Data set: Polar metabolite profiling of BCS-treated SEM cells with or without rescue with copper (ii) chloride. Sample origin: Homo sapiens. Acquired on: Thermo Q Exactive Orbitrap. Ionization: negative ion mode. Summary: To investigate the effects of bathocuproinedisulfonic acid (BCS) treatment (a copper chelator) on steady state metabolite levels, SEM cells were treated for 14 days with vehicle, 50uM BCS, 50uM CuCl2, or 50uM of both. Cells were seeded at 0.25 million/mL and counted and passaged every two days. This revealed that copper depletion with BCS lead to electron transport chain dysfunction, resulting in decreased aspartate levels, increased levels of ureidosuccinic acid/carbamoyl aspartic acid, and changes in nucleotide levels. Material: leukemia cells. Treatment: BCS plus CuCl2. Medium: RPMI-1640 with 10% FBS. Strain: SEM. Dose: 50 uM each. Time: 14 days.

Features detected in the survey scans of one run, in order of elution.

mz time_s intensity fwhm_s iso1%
399.078 501 1.2e5 6 -
513.025 501 1.1e5 8 -
361.022 501 9.9e4 5 -
437.074 501 9.9e4 17 -
529.996 501 9.7e4 9 -
394.759 501 9.4e4 8 -
371.047 502 3.4e5 6 -
377.034 502 1.1e5 8 -
405.028 502 1.0e5 5 -
285.025 503 2.6e5 12 -
88.004 503 2.4e5 22 -
291.053 503 2.3e5 10 -
350.042 503 1.7e5 8 -
222.999 503 1.5e5 6 -
332.031 503 1.3e5 9 -
112.986 503 1.2e5 14 -
315.072 503 1.2e5 9 -
403.556 504 3.8e5 10 -
391.069 504 1.9e5 9 -
325.042 504 1.8e5 8 -
379.033 504 1.8e5 9 -
322.047 504 1.5e5 12 -
345.047 504 1.2e5 18 -
132.868 504 1.0e6 15 -
197.808 504 5.7e5 9 -
160.842 504 5.4e5 9 -
195.811 504 5.0e5 8 -
162.839 504 4.9e5 9 -
808.123 504 3.8e5 12 -
343.052 504 3.6e5 14 -
199.805 504 3.4e5 10 -
248.973 504 3.3e5 8 -
136.863 504 2.2e5 12 -
363.074 504 2.2e5 15 -
135.895 504 1.9e5 9 -
321.083 504 1.7e5 18 -
357.047 504 1.2e5 8 -
187.061 504 1.2e5 15 -
790.942 504 1.2e5 9 -
330.980 504 1.0e5 24 -
311.041 504 9.9e4 14 -
288.975 504 9.6e4 6 -
532.996 506 1.6e5 18 -
349.040 506 1.5e5 11 -
185.155 506 1.5e5 17 -
127.040 506 1.4e5 17 -
229.986 506 1.2e5 17 -
366.988 506 1.1e5 5 -
165.997 506 1.0e5 8 -
81.046 507 2.0e5 21 -
416.947 507 1.5e5 17 -
201.113 507 1.1e5 12 -
139.985 509 4.6e5 15 -
157.014 509 2.7e5 14 -
169.016 509 1.5e5 17 -
290.088 509 1.4e5 11 -
170.008 509 1.3e5 15 -
149.010 509 1.2e5 17 -
220.147 509 1.2e5 6 -
173.082 509 9.4e4 17 -
317.088 510 1.1e5 15 -
217.035 510 1.0e6 22 11
201.041 510 3.7e5 21 -
593.961 510 3.7e5 14 38
215.033 510 2.0e5 9 -
315.057 510 1.8e5 14 -
409.079 510 1.7e5 10 -
255.015 510 1.6e5 9 -
205.160 510 1.4e5 15 -
258.921 510 1.3e5 18 -
187.098 510 1.2e5 15 -
236.105 510 1.1e5 21 -
232.925 510 1.0e5 8 -
127.076 510 9.9e4 20 -
321.027 510 9.4e4 9 -
319.067 511 1.7e5 21 -
166.054 512 9.6e5 21 -
297.883 512 4.2e5 9 5
172.958 512 3.6e5 15 -
664.120 512 3.3e5 9 -
409.100 512 2.8e5 14 -
179.020 512 2.5e5 23 -
341.052 512 2.5e5 20 -
123.902 512 2.2e5 17 -
351.074 512 2.1e5 6 -
113.024 512 1.8e5 15 -
92.022 512 1.5e5 14 -
155.035 512 1.3e5 12 -
154.948 512 1.2e5 14 -
341.036 512 1.1e5 9 -
313.041 512 9.6e4 6 -
168.009 512 9.5e4 11 -
173.046 512 9.3e4 11 -
295.885 513 5.9e5 10 -
379.089 513 1.5e5 17 -
258.985 513 2.2e5 27 -
122.025 513 1.6e5 18 -
163.062 513 1.6e5 15 -
279.036 513 1.1e5 9 -
116.928 513 1.1e5 11 -
